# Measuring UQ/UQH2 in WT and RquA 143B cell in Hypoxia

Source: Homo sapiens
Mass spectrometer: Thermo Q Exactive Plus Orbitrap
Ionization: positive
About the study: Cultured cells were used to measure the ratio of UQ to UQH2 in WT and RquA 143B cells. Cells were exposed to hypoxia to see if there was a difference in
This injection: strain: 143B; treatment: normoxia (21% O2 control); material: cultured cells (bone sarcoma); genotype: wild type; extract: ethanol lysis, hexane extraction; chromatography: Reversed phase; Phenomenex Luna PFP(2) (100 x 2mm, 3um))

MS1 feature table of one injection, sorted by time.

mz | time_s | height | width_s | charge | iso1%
805.559 | 104 | 1.0e5 | 62 | - | -
717.586 | 104 | 6.8e4 | 19 | - | -
729.580 | 104 | 4.6e4 | 1 | - | -
815.698 | 106 | 7.4e4 | 84 | - | -
636.494 | 106 | 2.1e5 | 86 | - | -
804.554 | 106 | 2.0e5 | 66 | - | -
681.518 | 106 | 4.4e4 | 52 | - | -
806.539 | 106 | 7.6e4 | 1 | - | -
788.615 | 106 | 4.7e4 | 2 | - | -
685.433 | 107 | 5.4e4 | 8 | - | -
635.540 | 107 | 5.0e4 | 53 | - | -
862.624 | 107 | 1.4e5 | 3 | - | -
863.640 | 107 | 6.6e4 | 3 | - | -
604.323 | 107 | 4.6e4 | 4 | - | -
700.578 | 107 | 8.8e4 | 3 | - | -
844.615 | 107 | 7.3e4 | 3 | - | -
701.566 | 107 | 5.8e4 | 5 | - | -
682.562 | 108 | 1.2e5 | 4 | 1 | 52
806.532 | 108 | 9.8e4 | 5 | - | -
830.571 | 108 | 9.4e4 | 11 | - | -
834.525 | 108 | 6.0e4 | 2 | 1 | 62
858.530 | 108 | 5.1e4 | 2 | 1 | 61
807.506 | 108 | 4.4e4 | 2 | - | -
808.510 | 108 | 4.7e4 | 2 | 1 | 44
714.548 | 110 | 5.5e4 | 50 | - | -
647.514 | 111 | 4.8e4 | 10 | - | -
701.403 | 111 | 1.1e5 | 12 | - | -
702.516 | 112 | 4.4e4 | 2 | - | -
806.537 | 113 | 7.3e4 | 3 | - | -
822.459 | 113 | 4.5e4 | 13 | - | -
706.170 | 114 | 4.4e4 | 4 | - | -
844.465 | 116 | 4.9e4 | 14 | - | -
685.430 | 117 | 5.0e4 | 6 | - | -
788.510 | 117 | 4.5e4 | 37 | - | -
747.564 | 118 | 1.9e5 | 74 | - | -
806.540 | 118 | 7.2e4 | 3 | - | -
821.605 | 118 | 4.8e4 | 19 | - | -
788.617 | 119 | 4.9e4 | 18 | - | -
700.486 | 119 | 1.9e5 | 11 | - | -
701.496 | 120 | 5.0e4 | 3 | - | -
760.599 | 120 | 5.1e4 | 3 | - | -
662.511 | 120 | 7.8e4 | 34 | - | -
806.554 | 121 | 7.7e4 | 6 | - | -
828.502 | 121 | 5.3e4 | 15 | - | -
673.526 | 121 | 8.8e4 | 15 | - | -
812.503 | 121 | 5.7e4 | 10 | - | -
757.539 | 122 | 4.2e4 | 11 | - | -
701.393 | 122 | 7.5e4 | 4 | - | -
788.489 | 122 | 4.4e4 | 2 | - | -
860.626 | 122 | 4.2e4 | 4 | 1 | 53
760.599 | 124 | 5.3e4 | 4 | - | -
707.595 | 124 | 5.9e4 | 22 | - | -
862.630 | 124 | 4.3e4 | 8 | - | -
689.559 | 125 | 4.4e4 | 25 | - | -
676.628 | 125 | 2.3e5 | 3 | - | -
657.623 | 125 | 1.8e5 | 3 | - | -
744.832 | 125 | 5.2e4 | 74 | 1 | 49
682.586 | 125 | 1.5e5 | 3 | - | -
686.643 | 125 | 1.0e5 | 3 | 1 | 43
657.555 | 126 | 2.2e5 | 2 | - | -
675.631 | 126 | 5.5e4 | 3 | - | -
664.460 | 126 | 5.4e4 | 7 | - | -
642.591 | 126 | 1.2e5 | 3 | - | -
685.435 | 126 | 9.3e4 | 7 | - | -
660.624 | 126 | 1.2e5 | 3 | 1 | 17
640.595 | 126 | 7.2e4 | 3 | - | -
677.628 | 126 | 6.9e4 | 3 | - | -
744.276 | 126 | 5.4e4 | 75 | - | -
757.532 | 126 | 4.9e4 | 7 | - | -
691.540 | 126 | 4.3e4 | 6 | - | -
802.593 | 127 | 4.2e4 | 20 | - | -
744.776 | 127 | 4.3e4 | 71 | - | -
732.606 | 127 | 2.4e5 | 26 | - | -
832.530 | 128 | 4.2e4 | 14 | - | -
717.589 | 129 | 5.6e4 | 1 | - | -
757.553 | 129 | 4.7e4 | 3 | - | -
783.572 | 129 | 4.3e4 | 5 | - | -
806.559 | 129 | 1.0e5 | 1 | - | -
828.506 | 129 | 4.7e4 | 12 | - | -
812.498 | 129 | 4.5e4 | 9 | - | -
760.599 | 129 | 4.9e4 | 2 | - | -
788.512 | 129 | 4.3e4 | 15 | - | -
760.599 | 132 | 4.5e4 | 3 | - | -
661.530 | 132 | 4.7e4 | 17 | - | -
664.444 | 133 | 5.2e4 | 20 | - | -
679.415 | 134 | 9.9e4 | 4 | 1 | 44
676.472 | 134 | 4.3e4 | 4 | - | -
760.578 | 135 | 4.3e4 | 1 | - | -
715.612 | 135 | 6.5e4 | 3 | - | -
710.651 | 135 | 6.0e4 | 3 | 1 | 48
717.557 | 136 | 1.1e5 | 17 | - | -
744.333 | 136 | 4.9e4 | 59 | - | -
701.404 | 137 | 1.2e5 | 28 | - | -
653.547 | 138 | 1.2e5 | 84 | - | -
772.562 | 138 | 4.2e4 | 5 | - | -
802.557 | 139 | 5.1e4 | 3 | - | -
828.505 | 139 | 4.3e4 | 1 | - | -
732.551 | 144 | 1.1e5 | 1 | - | -
760.577 | 144 | 4.7e4 | 10 | - | -
714.548 | 146 | 8.6e4 | 7 | 1 | 46
760.596 | 148 | 4.6e4 | 2 | - | -
702.417 | 148 | 6.0e4 | 12 | - | -
828.513 | 148 | 5.1e4 | 10 | - | -
784.553 | 148 | 9.5e4 | 10 | 1 | 46
714.531 | 150 | 7.5e4 | 1 | - | -
702.425 | 150 | 4.6e4 | 2 | - | -
760.572 | 150 | 6.7e4 | 3 | - | -
734.517 | 151 | 6.8e4 | 10 | - | -
701.500 | 151 | 6.1e4 | 7 | - | -
717.564 | 151 | 5.5e4 | 4 | - | -
816.551 | 151 | 1.8e5 | 49 | - | -
799.550 | 151 | 9.1e4 | 14 | - | -
689.549 | 151 | 4.2e4 | 8 | - | -
802.544 | 151 | 1.3e5 | 8 | - | -
760.589 | 152 | 8.0e4 | 4 | - | -
831.573 | 152 | 6.6e4 | 46 | - | -
700.487 | 152 | 2.2e5 | 8 | - | -
727.515 | 152 | 1.8e5 | 4 | - | -
732.600 | 152 | 1.7e5 | 1 | - | -
856.588 | 152 | 9.1e4 | 67 | - | -
736.589 | 152 | 8.3e4 | 20 | - | -
797.580 | 152 | 7.7e4 | 77 | - | -
619.498 | 152 | 5.8e4 | 3 | - | -
788.616 | 152 | 5.2e4 | 19 | - | -
830.571 | 152 | 1.3e5 | 11 | - | -
714.514 | 152 | 8.3e4 | 7 | - | -
760.573 | 152 | 7.0e4 | 21 | 1 | 50
772.562 | 152 | 6.5e4 | 16 | - | -
798.549 | 153 | 1.6e5 | 12 | - | -
733.617 | 153 | 1.2e5 | 28 | - | -
857.599 | 153 | 5.1e4 | 54 | - | -
786.611 | 153 | 6.9e4 | 130 | - | -
729.567 | 153 | 6.0e4 | 3 | - | -
788.510 | 153 | 4.6e4 | 10 | - | -
662.512 | 153 | 1.1e5 | 48 | - | -
817.552 | 153 | 8.8e4 | 46 | - | -
606.452 | 154 | 7.7e4 | 21 | - | -
803.536 | 154 | 6.9e4 | 7 | - | -
697.527 | 154 | 1.7e5 | 20 | - | -
701.392 | 156 | 1.0e5 | 8 | - | -
845.620 | 157 | 1.3e5 | 5 | - | -
810.583 | 157 | 4.7e4 | 2 | - | -
844.615 | 158 | 2.2e5 | 6 | - | -
702.436 | 158 | 5.4e4 | 4 | - | -
865.644 | 158 | 4.6e4 | 5 | - | -
714.531 | 158 | 4.9e4 | 2 | - | -
673.545 | 159 | 5.9e4 | 7 | - | -
758.223 | 159 | 4.9e4 | 148 | - | -
694.525 | 159 | 1.6e5 | 8 | 1 | 37
654.542 | 160 | 9.4e4 | 10 | - | -
802.566 | 160 | 5.7e4 | 3 | - | -
672.541 | 160 | 1.4e5 | 6 | - | -
714.522 | 161 | 4.3e4 | 2 | - | -
734.622 | 163 | 4.3e4 | 23 | - | -
733.548 | 163 | 5.0e4 | 2 | - | -
702.437 | 164 | 5.5e4 | 6 | - | -
661.531 | 164 | 4.4e4 | 10 | - | -
727.545 | 166 | 1.1e5 | 16 | - | -
702.441 | 166 | 4.8e4 | 1 | - | -
719.426 | 167 | 6.8e4 | 5 | 1 | 41
714.463 | 167 | 2.4e5 | 5 | 1 | 49
802.552 | 167 | 8.4e4 | 20 | - | -
829.547 | 167 | 4.2e4 | 10 | - | -
743.542 | 167 | 4.9e4 | 23 | - | -
765.555 | 168 | 4.7e4 | 10 | - | -
723.540 | 169 | 1.9e5 | 20 | - | -
722.529 | 170 | 1.7e5 | 20 | - | -
611.539 | 170 | 1.1e5 | 67 | - | -
698.552 | 171 | 1.7e5 | 8 | - | -
721.546 | 171 | 1.1e5 | 12 | - | -
699.559 | 172 | 8.0e4 | 7 | - | -
612.538 | 172 | 4.7e4 | 63 | - | -
865.655 | 173 | 5.2e4 | 6 | - | -
714.519 | 173 | 5.3e4 | 2 | - | -
702.438 | 173 | 4.8e4 | 1 | - | -
864.645 | 173 | 9.7e4 | 7 | - | -
707.539 | 174 | 6.3e4 | 5 | - | -
734.534 | 175 | 4.2e4 | 3 | - | -
737.593 | 175 | 4.4e4 | 33 | - | -
693.526 | 176 | 1.9e5 | 59 | - | -
762.572 | 177 | 4.8e4 | 1 | - | -
706.536 | 177 | 2.7e5 | 7 | - | -
762.573 | 178 | 5.6e4 | 1 | - | -
805.570 | 178 | 4.2e4 | 11 | - | -
677.554 | 179 | 1.9e5 | 48 | - | -
906.612 | 179 | 5.6e4 | 83 | - | -
727.550 | 180 | 7.7e4 | 20 | - | -
738.537 | 180 | 4.4e4 | 7 | - | -
762.582 | 183 | 6.6e4 | 7 | - | -
802.570 | 184 | 4.4e4 | 2 | - | -
702.435 | 184 | 6.3e4 | 15 | - | -
733.559 | 185 | 1.9e5 | 9 | 1 | 33
629.548 | 185 | 1.6e5 | 107 | - | -
742.704 | 186 | 5.4e4 | 3 | 1 | 46
698.658 | 186 | 5.4e4 | 4 | - | -
713.675 | 187 | 1.2e5 | 2 | - | -
735.614 | 187 | 5.8e4 | 4 | - | -
737.652 | 187 | 1.7e5 | 4 | 1 | 47
721.652 | 187 | 1.1e5 | 4 | - | -
697.650 | 187 | 1.2e5 | 4 | - | -
718.637 | 187 | 1.7e5 | 4 | - | -
732.689 | 187 | 1.1e5 | 4 | - | -
601.516 | 188 | 8.1e4 | 1 | 1 | 38
663.445 | 188 | 1.0e5 | 12 | - | -
686.560 | 190 | 6.7e4 | 6 | 1 | 57
698.555 | 191 | 6.9e4 | 8 | - | -
717.581 | 191 | 5.9e4 | 8 | - | -
738.542 | 191 | 6.4e4 | 11 | - | -
802.569 | 193 | 4.5e4 | 2 | - | -
889.582 | 193 | 5.2e4 | 81 | 1 | 51
736.590 | 194 | 1.0e5 | 27 | - | -
880.595 | 195 | 4.6e4 | 49 | 1 | 54
737.602 | 195 | 4.4e4 | 5 | - | -
721.562 | 195 | 4.6e4 | 2 | - | -
805.567 | 196 | 5.5e4 | 8 | - | -
711.542 | 196 | 7.5e4 | 19 | - | -
712.537 | 196 | 5.1e4 | 21 | - | -
885.549 | 197 | 4.4e4 | 18 | - | -
665.534 | 197 | 1.3e5 | 38 | - | -
702.433 | 198 | 5.4e4 | 2 | - | -
736.582 | 199 | 8.2e4 | 23 | 1 | 45
601.518 | 199 | 5.7e4 | 1 | 1 | 45
727.553 | 200 | 5.8e4 | 2 | - | -
691.554 | 201 | 2.0e5 | 63 | - | -
802.570 | 201 | 4.9e4 | 7 | - | -
788.634 | 202 | 4.6e4 | 9 | - | -
727.544 | 202 | 5.9e4 | 3 | - | -
802.587 | 202 | 4.7e4 | 2 | - | -
773.569 | 203 | 4.2e4 | 2 | - | -
791.520 | 203 | 5.8e4 | 1 | - | -
802.573 | 203 | 4.7e4 | 2 | - | -
702.434 | 204 | 6.0e4 | 7 | - | -
605.548 | 204 | 1.8e5 | 44 | - | -
655.564 | 204 | 4.4e4 | 40 | 1 | 45
822.594 | 204 | 5.7e4 | 31 | - | -
717.569 | 204 | 4.5e4 | 4 | - | -
630.551 | 205 | 7.8e4 | 73 | - | -
822.588 | 205 | 5.3e4 | 4 | - | -
773.560 | 205 | 4.3e4 | 1 | - | -
828.552 | 206 | 2.2e5 | 34 | 1 | 53
606.551 | 206 | 7.9e4 | 36 | - | -
882.610 | 206 | 8.3e4 | 33 | - | -
802.581 | 206 | 4.6e4 | 3 | - | -
865.580 | 206 | 4.5e4 | 2 | - | -
765.557 | 207 | 7.2e4 | 42 | - | -
715.553 | 207 | 4.7e4 | 14 | - | -
790.521 | 207 | 1.1e5 | 2 | - | -
904.601 | 207 | 4.3e4 | 1 | - | -
717.569 | 207 | 4.7e4 | 1 | - | -
788.613 | 207 | 4.2e4 | 4 | - | -
802.580 | 208 | 5.0e4 | 2 | - | -
663.456 | 208 | 1.7e5 | 8 | - | -
738.523 | 209 | 5.5e4 | 7 | - | -
702.432 | 209 | 7.1e4 | 7 | - | -
822.580 | 210 | 5.4e4 | 3 | - | -
817.541 | 210 | 4.6e4 | 7 | - | -
761.589 | 211 | 4.3e4 | 3 | - | -
773.565 | 211 | 5.5e4 | 1 | - | -
797.589 | 211 | 5.3e4 | 6 | - | -
786.600 | 212 | 4.8e4 | 3 | - | -
737.498 | 212 | 4.7e4 | 6 | - | -
706.745 | 213 | 7.7e4 | 17 | - | -
864.482 | 213 | 4.8e4 | 13 | - | -
791.564 | 213 | 6.7e4 | 2 | - | -
707.284 | 213 | 4.7e4 | 12 | - | -
802.593 | 213 | 5.4e4 | 6 | - | -
799.574 | 213 | 4.7e4 | 3 | - | -
822.556 | 214 | 6.0e4 | 2 | - | -
717.551 | 214 | 6.8e4 | 1 | - | -
799.566 | 214 | 5.1e4 | 2 | - | -
802.597 | 214 | 5.2e4 | 1 | - | -
788.524 | 214 | 4.2e4 | 3 | - | -
801.566 | 215 | 6.8e4 | 29 | - | -
706.867 | 215 | 4.4e4 | 16 | - | -
662.474 | 215 | 1.3e5 | 20 | - | -
765.547 | 215 | 7.0e4 | 9 | - | -
785.579 | 216 | 9.4e4 | 13 | - | -
802.600 | 216 | 5.0e4 | 1 | - | -
707.283 | 216 | 5.2e4 | 2 | - | -
613.526 | 216 | 1.1e5 | 10 | - | -
883.605 | 216 | 4.2e4 | 11 | - | -
856.586 | 216 | 6.3e4 | 2 | - | -
736.490 | 216 | 1.1e5 | 8 | - | -
816.513 | 217 | 7.5e4 | 4 | - | -
822.551 | 217 | 4.8e4 | 2 | - | -
799.557 | 217 | 4.3e4 | 1 | - | -
791.565 | 217 | 5.5e4 | 2 | - | -
858.617 | 217 | 5.5e4 | 7 | - | -
614.532 | 217 | 5.0e4 | 8 | - | -
791.583 | 218 | 6.7e4 | 1 | - | -
702.428 | 218 | 5.1e4 | 5 | - | -
704.675 | 218 | 7.6e4 | 3 | - | -
737.506 | 218 | 7.4e4 | 6 | - | -
707.283 | 218 | 5.3e4 | 2 | - | -
704.776 | 218 | 4.9e4 | 3 | - | -
824.574 | 218 | 6.8e4 | 13 | - | -
822.569 | 218 | 5.9e4 | 1 | - | -
786.623 | 218 | 6.2e4 | 1 | - | -
731.544 | 219 | 2.6e5 | 2 | - | -
762.599 | 219 | 6.0e4 | 3 | - | -
800.559 | 219 | 1.3e5 | 62 | - | -
816.507 | 219 | 8.5e4 | 7 | - | -
717.562 | 219 | 7.8e4 | 5 | - | -
763.515 | 219 | 4.6e4 | 2 | - | -
630.545 | 219 | 5.4e4 | 1 | - | -
762.583 | 219 | 4.7e4 | 1 | - | -
864.493 | 219 | 4.3e4 | 15 | - | -
732.770 | 219 | 6.9e4 | 9 | - | -
717.549 | 220 | 8.0e4 | 5 | - | -
743.532 | 220 | 6.6e4 | 9 | - | -
856.573 | 220 | 5.3e4 | 7 | - | -
858.600 | 220 | 4.6e4 | 2 | 1 | 77
832.246 | 220 | 4.4e4 | 19 | - | -
786.601 | 220 | 6.1e4 | 7 | - | -
788.510 | 220 | 6.0e4 | 1 | - | -
747.022 | 220 | 4.9e4 | 3 | 1 | 45
801.556 | 220 | 5.9e4 | 2 | - | -
761.574 | 221 | 5.9e4 | 3 | - | -
724.036 | 221 | 9.2e4 | 14 | - | -
737.544 | 221 | 6.2e4 | 1 | - | -
803.484 | 221 | 1.2e5 | 12 | - | -
858.615 | 221 | 7.2e4 | 2 | - | -
745.024 | 221 | 6.6e4 | 16 | - | -
715.555 | 221 | 7.4e4 | 21 | 2 | 80
802.580 | 221 | 5.0e4 | 9 | - | -
747.538 | 221 | 1.1e5 | 25 | - | -
801.568 | 221 | 6.3e4 | 2 | - | -
704.321 | 222 | 5.2e4 | 2 | - | -
786.601 | 222 | 5.8e4 | 2 | - | -
762.591 | 222 | 6.1e4 | 4 | - | -
858.601 | 222 | 4.8e4 | 2 | - | -
773.552 | 222 | 8.7e4 | 17 | - | -
858.614 | 223 | 6.8e4 | 1 | - | -
791.588 | 223 | 8.7e4 | 2 | - | -
736.572 | 223 | 8.7e4 | 2 | - | -
747.021 | 223 | 4.9e4 | 8 | - | -
882.602 | 223 | 5.2e4 | 2 | - | -
733.287 | 223 | 5.2e4 | 3 | - | -
732.032 | 223 | 8.9e4 | 20 | - | -
765.547 | 223 | 7.6e4 | 9 | - | -
725.029 | 223 | 4.2e4 | 12 | - | -
731.544 | 223 | 2.3e5 | 1 | - | -
787.518 | 223 | 1.2e5 | 15 | - | -
737.031 | 224 | 8.6e4 | 15 | - | -
801.567 | 224 | 6.5e4 | 1 | - | -
763.522 | 224 | 4.4e4 | 3 | - | -
858.601 | 224 | 6.6e4 | 2 | - | -
739.019 | 224 | 4.3e4 | 6 | - | -
723.042 | 224 | 8.3e4 | 7 | - | -
788.519 | 224 | 8.3e4 | 4 | - | -
688.502 | 224 | 8.0e4 | 3 | - | -
822.551 | 225 | 5.5e4 | 2 | - | -
760.025 | 225 | 4.2e4 | 8 | - | -
723.552 | 225 | 2.3e5 | 9 | - | -
802.591 | 225 | 5.0e4 | 1 | - | -
729.038 | 225 | 5.0e4 | 10 | - | -
717.554 | 225 | 9.1e4 | 6 | - | -
704.777 | 225 | 6.3e4 | 3 | - | -
786.602 | 225 | 5.2e4 | 2 | - | -
731.040 | 226 | 9.1e4 | 12 | - | -
763.508 | 226 | 6.1e4 | 1 | - | -
704.835 | 226 | 7.6e4 | 3 | - | -
676.527 | 226 | 5.4e4 | 3 | - | -
730.037 | 226 | 6.2e4 | 10 | - | -
890.655 | 227 | 5.1e4 | 4 | - | -
738.032 | 227 | 4.4e4 | 8 | - | -
882.604 | 227 | 6.2e4 | 12 | - | -
763.518 | 227 | 5.9e4 | 3 | - | -
743.543 | 227 | 5.5e4 | 1 | - | -
717.556 | 227 | 9.7e4 | 1 | - | -
731.548 | 227 | 2.6e5 | 18 | - | -
824.570 | 227 | 4.6e4 | 1 | - | -
788.533 | 228 | 8.5e4 | 2 | - | -
762.027 | 228 | 4.3e4 | 4 | - | -
816.502 | 228 | 7.3e4 | 3 | - | -
856.574 | 228 | 7.1e4 | 9 | - | -
731.524 | 228 | 2.7e5 | 4 | - | -
738.526 | 228 | 1.3e5 | 18 | - | -
723.041 | 228 | 6.4e4 | 2 | - | -
798.561 | 229 | 8.3e4 | 9 | 1 | 50
676.483 | 229 | 8.3e4 | 1 | - | -
824.574 | 229 | 5.3e4 | 1 | - | -
830.569 | 229 | 2.2e5 | 10 | 1 | 51
855.573 | 229 | 1.4e5 | 12 | - | -
801.557 | 229 | 6.0e4 | 9 | - | -
651.478 | 229 | 5.8e4 | 20 | - | -
816.518 | 229 | 5.3e4 | 1 | - | -
797.594 | 229 | 7.4e4 | 6 | - | -
805.554 | 229 | 2.1e5 | 11 | - | -
854.565 | 230 | 2.5e5 | 24 | - | -
703.371 | 230 | 1.6e5 | 21 | - | -
706.333 | 230 | 1.4e5 | 29 | 1 | 34
707.284 | 230 | 6.8e4 | 10 | - | -
802.596 | 230 | 7.4e4 | 1 | - | -
706.208 | 230 | 5.7e4 | 24 | - | -
788.545 | 230 | 6.4e4 | 2 | - | -
811.593 | 230 | 8.6e4 | 5 | - | -
803.499 | 230 | 6.5e4 | 7 | - | -
765.539 | 230 | 4.7e4 | 1 | - | -
712.494 | 230 | 1.7e5 | 11 | - | -
